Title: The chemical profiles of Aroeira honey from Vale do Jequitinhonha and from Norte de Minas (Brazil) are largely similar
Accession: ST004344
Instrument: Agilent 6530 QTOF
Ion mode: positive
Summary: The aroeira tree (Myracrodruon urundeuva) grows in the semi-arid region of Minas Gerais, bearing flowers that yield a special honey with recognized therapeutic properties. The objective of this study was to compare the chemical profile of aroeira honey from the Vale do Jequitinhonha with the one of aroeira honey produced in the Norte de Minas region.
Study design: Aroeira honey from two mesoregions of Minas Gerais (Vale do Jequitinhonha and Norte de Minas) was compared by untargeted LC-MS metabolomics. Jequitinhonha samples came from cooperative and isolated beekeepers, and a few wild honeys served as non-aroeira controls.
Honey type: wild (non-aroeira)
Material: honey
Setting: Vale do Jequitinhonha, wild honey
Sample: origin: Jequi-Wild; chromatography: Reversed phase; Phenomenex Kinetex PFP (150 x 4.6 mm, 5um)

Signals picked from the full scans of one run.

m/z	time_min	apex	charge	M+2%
271.205	1.45	1.3e3	-	-
121.099	1.45	1.0e3	-	-
250.087	1.46	1.5e3	-	-
234.151	1.46	1.0e3	-	-
382.148	1.48	1.3e3	-	-
122.946	1.49	1.2e3	-	-
109.029	1.50	2.6e3	-	-
341.268	1.50	1.0e3	-	-
140.956	1.51	3.3e3	-	-
240.943	1.51	2.7e3	-	-
122.967	1.52	2.2e3	-	-
109.944	1.52	2.0e3	-	-
125.927	1.52	1.2e3	-	-
122.097	1.53	3.5e3	-	-
315.156	1.53	1.8e3	-	-
105.034	1.53	1.3e3	-	-
163.038	1.53	9.6e2	-	-
331.317	1.53	9.6e2	-	-
297.241	1.54	1.8e3	-	-
924.015	1.54	1.4e3	-	-
161.095	1.54	9.9e2	-	-
135.081	1.54	9.6e2	-	-
109.101	1.55	1.6e3	-	-
329.173	1.55	1.5e3	-	-
341.270	1.55	1.0e3	-	-
113.060	1.55	1.2e3	-	-
111.044	1.58	2.0e3	-	-
127.075	1.58	1.3e3	-	-
141.959	1.58	1.2e3	-	-
135.079	1.59	1.0e3	-	-
114.067	1.59	9.7e2	-	-
371.316	1.60	1.7e3	-	-
157.009	1.60	1.1e3	-	-
234.148	1.60	1.2e3	-	-
329.170	1.60	1.1e3	-	-
115.930	1.60	9.6e2	-	-
122.098	1.61	2.6e3	-	-
109.945	1.61	2.0e3	-	-
125.927	1.61	1.1e3	-	-
325.272	1.61	1.1e3	-	-
107.070	1.62	1.2e3	-	-
203.053	1.65	3.1e3	-	-
102.948	1.65	9.9e2	-	-
133.063	1.65	9.9e2	-	-
109.029	1.65	2.7e3	-	-
141.002	1.65	1.4e3	-	-
141.957	1.65	9.6e2	-	-
419.313	1.66	1.5e3	-	-
115.040	1.66	9.7e2	-	-
193.929	1.67	1.5e3	-	-
207.032	1.68	1.1e3	-	-
141.958	1.71	1.2e3	-	-
151.030	1.71	1.1e3	-	-
166.957	1.72	1.6e3	-	-
243.941	1.72	9.7e2	-	-
149.060	1.73	2.1e3	-	-
429.241	1.74	9.7e2	-	-
152.980	1.75	1.7e3	-	-
234.150	1.75	1.0e3	-	-
166.959	1.76	2.3e3	-	-
422.325	1.78	9.9e2	-	-
122.096	1.80	3.7e3	-	-
109.944	1.80	2.1e3	-	-
125.927	1.80	2.0e3	-	-
142.907	1.80	1.0e3	-	-
124.966	1.81	9.8e2	-	-
255.269	1.82	1.1e3	-	-
419.318	1.82	1.6e3	-	-
329.175	1.82	1.4e3	-	-
255.267	1.82	1.3e3	-	-
244.942	1.84	1.9e3	-	-
198.931	1.84	1.3e3	-	-
193.931	1.84	1.0e3	-	-
271.266	1.85	9.8e2	-	-
116.931	1.87	1.4e3	-	-
232.134	1.90	3.0e3	-	-
106.973	1.90	1.2e3	-	-
271.204	1.91	1.1e3	-	-
382.150	1.91	9.8e2	-	-
441.803	1.92	1.4e3	1	-
125.925	1.92	1.1e3	-	-
109.943	1.92	2.0e3	-	-
392.290	1.92	1.7e3	-	-
331.320	1.92	1.1e3	-	-
107.070	1.92	1.0e3	-	-
138.964	1.93	3.2e3	-	-
122.096	1.93	2.8e3	-	-
241.944	1.93	2.2e3	-	-
301.202	1.93	1.0e3	-	-
151.028	1.93	1.0e3	-	-
105.032	1.94	1.3e3	-	-
255.267	1.94	9.7e2	-	-
145.122	1.95	1.0e3	-	-
309.124	1.95	9.8e2	-	-
353.302	1.96	1.3e3	-	-
144.103	1.96	1.1e3	-	-
419.314	2.00	1.8e3	-	-
133.065	2.01	1.1e3	-	-
353.306	2.03	1.0e3	-	-
115.930	2.03	1.0e3	-	-
118.086	2.03	2.7e3	-	-
179.071	2.03	1.5e3	-	-
122.968	2.04	2.1e3	-	-
107.070	2.04	1.3e3	-	-
125.928	2.04	1.2e3	-	-
121.029	2.05	3.7e3	-	-
122.096	2.05	3.3e3	-	-
279.159	2.05	2.3e3	-	-
109.944	2.05	1.5e3	-	-
163.038	2.05	9.7e2	-	-
329.173	2.06	2.3e3	-	-
137.965	2.06	1.6e3	-	-
297.239	2.07	1.8e3	-	-
273.186	2.07	1.4e3	-	-
107.086	2.07	9.5e2	-	-
100.956	2.08	1.8e3	-	-
122.948	2.08	9.9e2	-	-
172.933	2.09	3.1e3	-	-
102.944	2.09	3.1e3	-	-
116.932	2.09	1.9e3	-	-
101.977	2.09	1.8e3	-	-
110.975	2.09	1.7e3	-	-
184.961	2.09	1.7e3	-	-
315.158	2.09	1.4e3	-	-
143.969	2.09	1.2e3	-	-
140.985	2.09	9.7e2	-	-
112.008	2.09	3.8e3	-	-
198.939	2.09	3.7e3	-	-
166.959	2.09	3.5e3	-	-
188.912	2.09	3.3e3	-	-
111.009	2.09	3.2e3	-	-
116.931	2.09	2.7e3	-	-
127.025	2.09	2.7e3	-	-
204.893	2.09	2.3e3	-	-
134.942	2.09	2.1e3	-	-
146.960	2.09	2.0e3	-	-
190.909	2.09	1.6e3	-	-
161.981	2.09	1.6e3	-	-
166.896	2.09	1.6e3	-	-
112.972	2.09	1.5e3	-	-
196.861	2.09	1.2e3	-	-
174.930	2.09	1.2e3	-	-
140.918	2.09	1.2e3	-	-
174.992	2.09	1.1e3	-	-
943.995	2.09	1.1e3	-	-
154.907	2.10	3.7e3	-	-
180.902	2.10	3.5e3	-	-
393.298	2.10	2.8e3	1	-
179.902	2.10	2.8e3	-	-
109.029	2.10	2.7e3	-	-
168.895	2.10	2.7e3	-	-
167.894	2.10	2.2e3	-	-
120.908	2.10	1.5e3	-	-
171.872	2.10	1.5e3	-	-
206.886	2.10	1.5e3	-	-
441.299	2.10	1.4e3	-	-
143.055	2.10	1.3e3	-	-
116.995	2.10	1.2e3	-	-
363.115	2.10	1.2e3	-	-
220.882	2.10	1.2e3	-	-
114.968	2.10	1.0e3	-	-
174.870	2.11	1.9e3	-	-
234.873	2.11	1.9e3	-	-
192.937	2.11	1.5e3	-	-
216.863	2.11	1.3e3	-	-
208.913	2.11	1.2e3	-	-
127.074	2.11	1.0e3	-	-
133.927	2.12	1.7e3	-	-
135.082	2.12	1.1e3	-	-
175.920	2.12	1.1e3	-	-
195.914	2.12	1.0e3	-	-
196.919	2.12	9.8e2	-	-
127.039	2.13	1.8e3	-	-
104.009	2.14	1.8e3	-	-
251.162	2.14	1.5e3	-	-
106.975	2.14	1.2e3	-	-
413.211	2.14	1.0e3	-	-
233.146	2.14	9.7e2	-	-
198.931	2.14	1.2e3	-	-
132.004	2.14	1.2e3	-	-
129.054	2.15	1.3e3	-	-
193.932	2.15	1.2e3	-	-
140.958	2.16	3.2e3	-	-
122.054	2.16	1.4e3	-	-
203.052	2.17	2.2e3	-	-
274.141	2.17	1.2e3	-	-
106.971	2.17	1.2e3	-	-
216.941	2.17	9.9e2	-	-
331.319	2.18	9.9e2	-	-
263.238	2.18	9.5e2	-	-
118.086	2.19	2.4e3	-	-
122.097	2.19	2.3e3	-	-
109.944	2.19	1.9e3	-	-
149.061	2.19	1.7e3	-	-
125.928	2.19	1.1e3	-	-
113.060	2.19	1.0e3	-	-
141.004	2.19	9.8e2	-	-
144.101	2.19	9.9e2	-	-
309.167	2.21	2.0e3	-	-
431.244	2.21	2.0e3	-	-
